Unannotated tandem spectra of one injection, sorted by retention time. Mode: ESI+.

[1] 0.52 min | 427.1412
[70.0655, 0.08] [84.0446, 0.04] [199.0607, 0.16] [324.0790, 0.46] [340.0733, 1.00]
[341.0732, 0.04] [427.1423, 0.08]

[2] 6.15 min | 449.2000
[136.9318, 0.08] [154.9419, 0.31] [172.9526, 0.81] [190.9632, 0.23] [210.9682, 0.32]
[228.9790, 0.45] [246.9884, 0.03] [313.2049, 0.03] [393.1720, 0.08] [431.1888, 0.08]
[449.1989, 1.00]

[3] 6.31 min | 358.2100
[56.9653, 0.05] [317.1791, 0.46] [335.1899, 1.00] [336.1925, 0.09] [353.2005, 0.19]
[358.2071, 0.05]

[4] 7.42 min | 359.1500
[117.9596, 0.39] [131.0005, 0.15] [135.9704, 0.30] [140.9850, 0.24] [143.0000, 0.10]
[145.0169, 0.06] [155.0007, 0.12] [157.0167, 0.12] [167.0005, 0.15] [169.0157, 0.10]
[170.9963, 0.10] [174.9906, 0.41] [177.0213, 0.08] [185.0110, 0.43] [189.0058, 0.49]
[189.0215, 0.10] [191.0363, 0.08] [197.0103, 0.09] [199.0266, 0.15] [201.0034, 0.07]
[203.0218, 0.26] [207.0316, 0.09] [209.0113, 0.09] [211.0265, 0.27] [215.0219, 0.11]
[221.0488, 0.09] [223.0263, 0.12] [231.0678, 0.12] [237.0429, 0.13] [245.0837, 0.09]
[249.0408, 0.07] [251.0545, 0.07] [261.2520, 0.07] [317.1794, 0.46] [357.1362, 0.11]
[359.1521, 1.00]

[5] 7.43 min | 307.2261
[67.0546, 0.04] [82.9449, 0.04] [171.0140, 0.09] [189.0513, 0.05] [202.8946, 0.06]
[220.9064, 0.64] [243.9228, 0.10] [286.2001, 0.05] [307.2248, 1.00]

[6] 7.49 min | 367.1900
[116.9721, 0.51] [116.9846, 0.28] [126.0549, 0.06] [131.0003, 0.24] [134.9951, 0.06]
[140.0005, 0.08] [143.0003, 0.13] [144.0660, 0.06] [145.0161, 0.22] [153.0213, 0.05]
[155.0368, 0.05] [157.0160, 0.16] [158.9953, 0.38] [159.0313, 0.11] [167.0372, 0.08]
[170.9955, 0.15] [173.0111, 0.66] [174.9903, 0.69] [177.0060, 0.47] [181.0526, 0.20]
[185.0110, 0.18] [186.0763, 0.06] [187.0269, 0.19] [189.0060, 0.76] [191.0215, 0.18]
[195.0679, 0.06] [199.0266, 0.13] [203.0219, 0.17] [217.0377, 0.05] [285.1354, 0.18]
[303.1466, 1.00] [321.1572, 0.76] [322.1605, 0.06] [326.1618, 0.09] [339.1678, 0.23]
[344.1733, 0.11]

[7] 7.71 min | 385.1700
[131.0004, 0.18] [140.9848, 0.27] [143.0005, 0.20] [155.0004, 0.24] [157.0163, 0.15]
[167.0006, 0.18] [169.0161, 0.23] [170.9955, 0.22] [174.9903, 0.40] [177.0209, 0.14]
[181.0161, 0.14] [183.0318, 0.11] [185.0109, 0.23] [186.9905, 0.15] [189.0060, 1.00]
[190.9997, 0.13] [191.0366, 0.10] [193.0161, 0.11] [195.0317, 0.10] [197.0110, 0.13]
[199.0266, 0.09] [201.0056, 0.13] [203.0213, 0.20] [205.0150, 0.16] [207.0317, 0.12]
[209.0111, 0.19] [211.0268, 0.25] [215.0203, 0.20] [219.0317, 0.10] [223.0269, 0.19]
[231.0677, 0.09] [237.0423, 0.15] [249.0430, 0.11] [251.0578, 0.08] [277.0736, 0.09]
[385.1681, 0.76]

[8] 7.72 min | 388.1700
[132.9959, 0.20] [142.9803, 0.32] [144.9960, 0.15] [155.9874, 0.07] [156.9960, 0.20]
[159.0113, 0.08] [168.9956, 0.17] [171.0109, 0.28] [172.9909, 0.22] [176.9854, 0.32]
[179.0168, 0.15] [183.0117, 0.08] [185.0273, 0.09] [187.0064, 0.21] [188.9855, 0.25]
[191.0011, 1.00] [192.0038, 0.17] [192.9966, 0.08] [193.0323, 0.20] [195.0116, 0.06]
[199.0067, 0.17] [203.0007, 0.08] [205.0164, 0.16] [207.0115, 0.15] [209.0278, 0.07]
[211.0067, 0.15] [211.0426, 0.07] [213.0219, 0.21] [217.0170, 0.21] [219.0130, 0.14]
[225.0222, 0.20] [233.0284, 0.08] [239.0373, 0.19] [251.0378, 0.07] [265.0533, 0.07]
[388.1668, 0.30]

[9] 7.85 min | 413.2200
[80.0824, 0.17] [83.9493, 0.14] [122.0895, 0.17] [131.0003, 0.34] [145.0166, 0.20]
[166.9849, 0.29] [167.0373, 0.17] [169.0160, 0.20] [171.0315, 0.35] [181.0520, 0.20]
[195.0679, 0.21] [207.7634, 0.20] [217.0383, 0.19] [231.0177, 0.55] [245.0328, 1.00]
[259.0475, 0.97] [265.8165, 0.19] [299.0333, 0.16] [315.1104, 0.16] [349.9149, 0.21]
[413.2212, 0.77]

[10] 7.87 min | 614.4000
[55.9349, 0.08] [72.9375, 0.05] [90.9477, 0.07] [129.9714, 0.05] [151.9771, 0.07]
[183.9817, 0.06] [242.0594, 0.05] [275.0736, 0.14] [277.0882, 0.12] [278.0968, 0.12]
[289.0897, 0.06] [291.1044, 0.06] [295.0990, 0.08] [330.1261, 0.04] [332.1443, 0.15]
[334.1593, 1.00] [335.1665, 0.14] [375.1878, 0.05]

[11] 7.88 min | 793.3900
[86.0966, 0.16] [153.9929, 0.05] [184.0735, 1.00] [185.0765, 0.05] [205.0531, 0.04]
[298.9521, 0.06] [302.9472, 0.04] [310.9502, 0.06] [330.8145, 0.04] [338.9845, 0.06]
[401.0687, 0.05] [419.0857, 0.06] [433.0604, 0.15] [447.0414, 0.06] [451.0703, 0.14]
[656.5552, 0.05]

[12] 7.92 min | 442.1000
[81.9762, 0.06] [212.9187, 0.07] [245.0863, 0.08] [290.3506, 0.08] [315.8903, 0.06]
[321.2115, 0.56] [339.2216, 1.00] [340.2248, 0.35] [395.2485, 0.12]

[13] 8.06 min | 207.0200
[115.9643, 1.00] [116.9724, 0.06] [133.9749, 0.38] [156.9910, 0.05] [165.9912, 0.06]
[184.0019, 0.11]

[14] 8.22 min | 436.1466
[112.9999, 0.11] [116.9721, 0.17] [116.9843, 0.12] [131.0003, 0.11] [140.0008, 0.07]
[143.0001, 0.06] [145.0156, 0.12] [157.0162, 0.08] [158.9953, 0.20] [167.0368, 0.09]
[169.0267, 0.13] [170.9954, 0.11] [173.0112, 0.36] [174.9903, 0.31] [177.0057, 0.26]
[181.0531, 0.13] [183.0422, 0.06] [185.0107, 0.14] [187.0258, 0.13] [189.0058, 0.43]
[191.0215, 0.12] [195.0682, 0.09] [199.0271, 0.09] [203.0209, 0.11] [209.0838, 0.10]
[213.0423, 0.08] [313.1670, 0.37] [331.1780, 1.00] [349.1891, 0.59] [354.1943, 0.19]
[367.1988, 0.15] [372.2054, 0.14]

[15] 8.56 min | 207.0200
[115.9642, 1.00] [116.9723, 0.06] [133.9748, 0.39] [156.9909, 0.06] [165.9912, 0.06]
[184.0018, 0.11]

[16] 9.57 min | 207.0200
[115.9643, 1.00] [116.9725, 0.05] [133.9749, 0.39] [156.9910, 0.06] [165.9913, 0.07]
[184.0019, 0.12]

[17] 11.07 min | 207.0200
[115.9643, 1.00] [133.9748, 0.34] [156.9911, 0.07] [165.1139, 0.06] [165.9917, 0.08]
[184.0022, 0.11]

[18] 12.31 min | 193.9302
[58.0656, 0.15] [135.0442, 0.57] [142.9785, 0.11] [170.9142, 0.24] [170.9730, 0.15]
[188.9249, 1.00] [193.9303, 0.55]

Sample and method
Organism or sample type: Mus musculus
Mass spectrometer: Q Exactive
Method: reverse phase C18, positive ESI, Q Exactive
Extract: methanol-water (1:1)
Dataset: ABX 3D Mouse Plates 1-16
